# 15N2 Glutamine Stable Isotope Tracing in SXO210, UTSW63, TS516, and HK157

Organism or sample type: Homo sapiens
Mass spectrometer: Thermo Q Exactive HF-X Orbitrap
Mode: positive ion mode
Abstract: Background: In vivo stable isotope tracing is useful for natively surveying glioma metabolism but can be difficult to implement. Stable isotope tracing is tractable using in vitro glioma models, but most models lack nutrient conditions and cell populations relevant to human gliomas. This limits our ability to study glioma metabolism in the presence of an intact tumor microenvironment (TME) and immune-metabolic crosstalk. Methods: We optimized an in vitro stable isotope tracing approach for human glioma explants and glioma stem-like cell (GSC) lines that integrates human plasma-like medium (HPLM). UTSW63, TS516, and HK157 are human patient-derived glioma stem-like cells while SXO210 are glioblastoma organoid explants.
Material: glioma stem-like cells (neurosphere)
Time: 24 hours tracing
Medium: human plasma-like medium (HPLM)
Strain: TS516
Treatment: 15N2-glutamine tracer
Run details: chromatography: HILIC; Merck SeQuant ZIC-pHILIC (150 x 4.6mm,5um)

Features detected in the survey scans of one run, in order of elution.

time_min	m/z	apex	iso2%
3.44	214.035	5.0e4	-
3.44	212.101	3.2e4	-
3.44	194.084	2.1e4	-
3.46	212.038	2.3e4	-
3.46	812.613	2.2e4	-
3.46	155.081	2.2e4	-
3.48	319.135	5.5e4	-
3.49	89.115	3.8e4	-
3.49	246.962	3.0e4	-
3.49	364.259	2.1e4	-
3.53	251.991	2.8e4	-
3.55	164.091	2.2e5	-
3.55	145.097	3.8e4	-
3.55	373.097	2.1e4	-
3.57	113.059	3.1e4	-
3.59	118.065	3.5e4	-
3.61	112.086	1.6e5	-
3.61	146.081	9.8e4	-
3.61	273.973	9.6e4	-
3.61	326.231	3.6e4	-
3.61	173.078	3.0e4	-
3.61	252.108	2.7e4	-
3.63	139.914	1.8e5	-
3.63	167.078	6.0e4	-
3.63	114.893	3.7e4	-
3.63	236.017	3.4e4	-
3.63	252.048	2.9e4	-
3.63	103.954	2.7e4	-
3.63	241.936	2.2e4	-
3.65	266.172	4.1e4	-
3.65	362.252	3.1e4	-
3.65	215.125	2.9e4	-
3.65	400.208	2.4e4	-
3.65	156.138	2.3e4	-
3.65	167.154	2.3e4	-
3.67	112.895	2.9e5	-
3.67	260.185	8.2e4	-
3.67	284.989	4.0e4	-
3.67	156.042	2.2e4	-
3.69	275.141	1.1e5	-
3.69	313.097	2.6e4	-
3.69	240.881	2.5e4	-
3.69	237.195	2.5e4	-
3.69	141.912	2.4e4	-
3.69	117.066	2.2e4	-
3.69	208.918	2.1e4	-
3.71	289.946	6.8e4	-
3.71	116.143	6.5e4	-
3.71	184.133	3.1e4	-
3.71	358.206	2.4e4	-
3.71	98.071	2.1e4	-
3.73	257.099	8.5e4	-
3.73	98.919	5.7e4	-
3.73	197.967	5.6e4	-
3.73	384.234	4.1e4	-
3.73	273.072	3.8e4	-
3.73	213.941	3.8e4	-
3.73	224.125	3.7e4	-
3.73	405.198	3.0e4	-
3.73	421.171	2.9e4	-
3.73	141.117	2.7e4	-
3.73	141.082	2.1e4	-
3.75	96.921	2.1e5	-
3.75	217.106	5.5e4	-
3.79	245.112	4.8e4	-
3.89	114.892	6.9e4	-
3.89	137.045	4.8e4	-
3.93	258.278	2.3e4	-
3.95	127.086	2.3e4	-
3.97	224.853	3.6e4	-
3.98	606.367	2.6e4	-
3.98	828.511	2.3e4	-
4.00	118.098	3.6e4	-
4.00	110.060	2.5e4	-
4.02	176.037	4.8e4	-
4.02	202.179	2.5e4	-
4.06	148.096	1.5e5	-
4.06	100.112	7.5e4	-
4.06	181.993	3.1e4	-
4.10	97.076	8.7e4	-
4.10	246.177	5.0e4	-
4.10	112.061	3.4e4	-
4.10	207.158	3.0e4	-
4.10	237.195	2.6e4	-
4.10	209.988	2.4e4	-
4.10	85.051	2.2e4	-
4.10	223.080	2.1e4	-
4.12	74.060	4.9e4	-
4.12	174.112	4.7e4	-
4.12	200.237	4.6e4	-
4.12	187.096	3.8e4	-
4.12	314.180	2.8e4	-
4.12	178.035	2.5e4	-
4.12	112.075	2.2e4	-
4.14	239.174	4.4e4	-
4.14	164.091	4.3e4	-
4.14	75.067	2.4e4	-
4.18	75.043	2.7e4	-
4.20	85.028	7.8e4	-
4.20	261.126	4.2e4	-
4.20	212.100	2.6e4	-
4.22	161.128	2.7e4	-
4.26	297.081	2.6e4	-
4.28	160.901	1.5e5	-
4.30	172.975	2.5e4	-
4.30	657.231	2.1e4	-
4.32	244.153	3.6e4	-
4.34	178.122	1.4e5	-
4.38	268.184	5.4e4	-
4.38	372.076	3.6e4	-
4.38	240.120	2.7e4	-
4.38	244.932	2.3e4	-
4.40	118.068	3.9e4	-
4.40	272.091	2.9e4	-
4.40	312.110	2.7e4	-
4.40	139.052	2.3e4	-
4.40	178.986	2.3e4	-
4.40	296.168	2.3e4	-
4.42	150.112	3.1e5	-
4.42	377.144	3.7e4	-
4.42	254.222	2.4e4	-
4.42	126.055	2.2e4	-
4.44	172.115	4.0e4	-
4.44	262.863	2.6e4	-
4.44	203.048	2.3e4	-
4.45	90.074	3.1e4	-
4.47	186.221	4.5e4	-
4.49	232.218	1.0e5	-
4.49	232.087	1.0e5	-
4.49	208.117	7.0e4	-
4.49	382.043	5.1e4	-
4.49	208.934	3.3e4	-
4.49	159.112	2.8e4	-
4.49	230.988	2.7e4	-
4.49	228.006	2.5e4	-
4.51	176.037	1.1e5	-
4.51	173.080	8.1e4	-
4.51	142.116	5.6e4	-
4.51	233.151	3.8e4	-
4.51	226.903	3.0e4	-
4.51	663.449	2.2e4	-
4.51	628.380	2.2e4	-
4.51	100.039	2.1e4	-
4.53	148.042	2.2e5	-
4.53	107.085	1.3e5	-
4.53	224.850	7.2e4	-
4.53	125.096	7.2e4	-
4.53	190.107	4.5e4	-
4.53	118.065	4.1e4	-
4.53	228.231	4.1e4	-
4.53	166.086	3.8e4	-
4.53	258.107	3.6e4	-
4.53	246.180	3.6e4	-
4.53	254.135	3.3e4	-
4.53	336.846	3.3e4	-
4.53	193.133	2.7e4	-
4.53	158.173	2.5e4	-
4.53	373.097	2.1e4	-
4.55	124.112	1.6e5	-
4.55	185.164	1.0e5	-
4.55	248.065	8.9e4	-
4.55	153.090	8.1e4	-
4.55	275.108	6.8e4	-
4.55	116.027	6.6e4	-
4.55	135.080	4.5e4	-
4.55	306.973	3.7e4	-
4.55	160.096	2.8e4	-
4.55	144.101	2.7e4	-
4.55	200.967	2.3e4	-
4.55	93.070	2.2e4	-
4.55	301.186	2.2e4	-
4.57	178.122	1.5e5	-
4.57	222.083	4.0e4	-
4.57	180.101	3.9e4	-
4.57	105.070	3.5e4	-
4.57	232.135	3.0e4	-
4.57	270.154	2.4e4	-
4.57	253.128	2.2e4	-
4.57	672.406	2.1e4	-
4.59	338.883	4.8e4	-
4.59	236.072	2.9e4	-
4.59	202.216	2.5e4	-
4.61	114.068	2.9e5	-
4.61	114.044	2.4e5	-
4.61	115.063	1.5e5	-
4.61	114.059	9.5e4	-
4.61	114.075	6.0e4	-
4.61	224.907	4.7e4	-
4.61	114.055	4.4e4	-
4.61	372.099	3.8e4	-
4.61	249.106	3.7e4	-
4.61	364.879	3.2e4	-
4.61	277.190	3.0e4	-
4.61	465.143	2.3e4	-
4.61	150.076	2.2e4	-
4.61	216.941	2.1e4	-
4.63	114.069	1.6e5	-
4.63	114.062	8.5e4	-
4.63	172.118	6.4e4	-
4.63	114.061	4.7e4	-
4.63	260.906	4.5e4	-
4.63	650.393	3.1e4	-
4.63	344.120	3.1e4	-
4.63	158.029	2.6e4	-
4.63	606.367	2.5e4	-
4.63	204.051	2.5e4	-
4.63	250.024	2.4e4	-
4.65	114.064	1.7e5	-
4.65	85.039	3.2e4	-
4.65	308.008	3.1e4	-
4.67	139.050	3.0e5	-
4.67	224.852	6.0e4	-
4.67	164.091	3.8e4	-
4.67	156.113	2.7e4	-
4.67	787.600	2.2e4	-
4.69	153.063	2.8e5	-
4.69	128.953	2.5e5	-
4.69	101.071	1.3e5	-
4.69	254.047	5.6e4	-
4.69	222.178	5.5e4	-
4.69	367.030	2.7e4	-
4.69	155.081	2.5e4	-
4.71	140.037	2.3e5	-
4.71	298.026	7.0e4	-
4.71	132.065	5.3e4	-
4.71	465.204	3.4e4	-
4.73	282.052	2.5e5	-
4.73	266.079	2.3e5	-
4.73	280.168	2.0e5	-
4.73	212.175	1.1e5	-
4.73	102.055	3.8e4	-
4.73	232.060	3.5e4	-
4.73	268.132	3.4e4	-
4.73	276.180	3.2e4	-
4.73	248.034	2.9e4	-
4.73	280.068	2.6e4	-
4.73	239.148	2.4e4	-
4.75	242.112	6.2e4	-
4.75	76.039	4.2e4	-
4.75	228.006	2.6e4	-
4.75	285.123	2.6e4	-
4.75	223.114	2.3e4	-
4.77	292.051	2.1e5	-
4.77	186.123	9.9e4	-
4.77	245.149	6.2e4	-
4.77	267.130	4.5e4	-
4.77	316.100	3.2e4	-
4.77	311.133	2.9e4	-
4.79	293.046	1.4e5	-
4.79	311.145	1.1e5	-
4.79	252.048	4.3e4	-
4.79	127.061	2.8e4	-
4.79	276.071	2.7e4	-
4.79	118.065	2.6e4	-
4.81	527.159	3.7e4	-
4.81	312.140	2.4e4	-
4.81	266.172	2.4e4	-
4.82	157.169	2.0e5	-
4.82	313.029	1.2e5	-
4.82	297.056	7.7e4	-
4.82	182.190	3.4e4	-
4.82	130.150	2.7e4	-
4.82	376.025	2.6e4	-
4.82	226.903	2.4e4	-
4.82	505.128	2.4e4	-
4.82	292.045	2.4e4	-
4.82	628.378	2.3e4	-
4.84	137.049	8.1e4	-
4.84	153.138	3.6e4	-
4.84	329.003	3.1e4	-
4.84	102.066	2.4e4	-
4.86	130.131	5.6e4	-
4.86	152.056	5.0e4	-
4.86	140.068	3.0e4	-
4.86	223.080	2.9e4	-
4.86	113.059	2.5e4	-
4.86	213.178	2.5e4	-
4.86	336.846	2.5e4	-
4.86	130.167	2.2e4	-
4.88	98.096	2.5e4	-
4.88	320.095	2.2e4	-
4.88	137.040	2.2e4	-
4.90	157.108	1.2e5	-
4.90	187.126	4.8e4	-
4.90	306.973	3.4e4	-
4.90	419.314	2.5e4	-
4.92	138.042	5.9e4	-
4.92	205.047	5.1e4	-
4.92	212.957	3.6e4	-
4.92	195.098	3.2e4	-
4.92	160.024	3.2e4	-
4.92	116.107	2.9e4	-
4.92	139.039	2.7e4	-
4.92	117.065	2.2e4	-
4.94	189.073	3.1e5	-
4.94	100.021	9.9e4	-
4.94	196.983	6.8e4	-
4.94	137.049	5.5e4	-
4.94	172.152	4.8e4	-
4.94	189.990	4.6e4	-
4.94	218.965	3.0e4	-
4.94	205.964	3.0e4	-
4.94	200.053	2.9e4	-
4.94	137.050	2.7e4	-
4.94	246.889	2.5e4	-
4.94	109.101	2.1e4	-
4.96	181.009	6.7e4	-
4.96	130.132	4.8e4	-
4.96	264.194	2.3e4	-
4.96	348.905	2.2e4	-
4.98	130.163	3.9e4	-
4.98	241.203	2.3e4	-
5.00	95.060	2.3e5	-
5.00	85.028	6.4e4	-
5.00	322.909	3.4e4	-
5.00	179.063	2.3e4	-
5.04	275.025	6.2e4	-
5.04	124.039	3.7e4	-
5.04	155.154	3.0e4	-
5.04	162.075	3.0e4	-
5.04	211.136	2.9e4	-
5.06	304.898	4.1e4	-
5.08	153.063	2.7e5	-
5.08	241.154	1.8e5	-
5.08	209.101	2.8e4	-
5.08	206.066	2.4e4	-
5.10	231.083	8.0e4	-
5.10	119.089	6.9e4	-
5.10	247.057	2.9e4	-
5.10	159.112	2.7e4	-
5.12	115.086	5.7e4	-
5.12	322.076	2.7e4	-
5.12	176.143	2.1e4	-
5.14	241.127	3.5e4	-
5.14	265.138	2.4e4	-
5.16	88.050	2.6e5	-
5.16	263.109	1.8e5	-
5.16	80.948	1.3e5	-
5.16	229.154	7.5e4	-
5.16	279.083	3.9e4	-
5.16	212.102	2.8e4	-
5.16	146.154	2.5e4	-
5.18	148.096	4.4e4	-
5.18	314.145	2.8e4	-
5.20	251.053	4.3e4	-
5.20	282.888	2.5e4	-
5.20	145.133	2.5e4	-
5.22	224.850	5.8e4	-
5.22	199.163	4.2e4	-
5.22	146.081	2.5e4	-
5.22	239.148	2.1e4	-
5.24	156.101	1.1e5	-
5.24	139.122	8.8e4	-
5.24	212.068	5.4e4	-
5.24	222.148	4.3e4	-
5.24	114.055	4.0e4	-
5.24	112.043	2.4e4	-
5.25	196.094	1.6e5	-
5.25	112.072	1.0e5	-
5.25	320.872	5.8e4	-
5.25	128.107	5.8e4	-
5.25	288.034	5.6e4	-
5.25	132.987	5.0e4	-
5.25	139.075	4.7e4	-
5.25	236.164	2.6e4	-
5.27	112.053	2.1e5	-
5.27	112.028	2.0e5	-
5.27	112.054	8.7e4	-
5.27	272.061	6.2e4	-
5.27	134.032	4.2e4	-
5.27	251.076	4.0e4	-
5.29	113.047	2.9e5	-
5.29	286.150	2.4e5	-
5.29	111.055	8.6e4	-
5.29	95.024	6.0e4	-
5.29	174.112	5.8e4	-
5.29	94.040	4.2e4	-
5.29	114.893	3.6e4	-
5.29	297.081	3.0e4	-
5.29	126.055	2.2e4	-
5.29	202.891	2.1e4	-
5.31	157.108	1.2e5	-
5.31	287.145	4.7e4	-
5.31	74.060	4.6e4	-
5.31	267.050	3.3e4	-
5.31	332.081	2.8e4	-
5.31	292.034	2.6e4	-
5.31	183.149	2.1e4	-
5.33	74.097	8.3e4	-
5.33	82.945	5.3e4	-
5.33	144.102	3.5e4	-
5.35	337.146	5.0e4	-
5.35	163.933	2.8e4	-
5.35	212.032	2.4e4	-
5.35	118.065	2.3e4	-
5.37	158.153	2.5e5	-
5.37	176.875	1.3e5	-
5.37	356.854	3.1e4	-
5.37	130.122	2.7e4	-
5.37	312.981	2.3e4	-
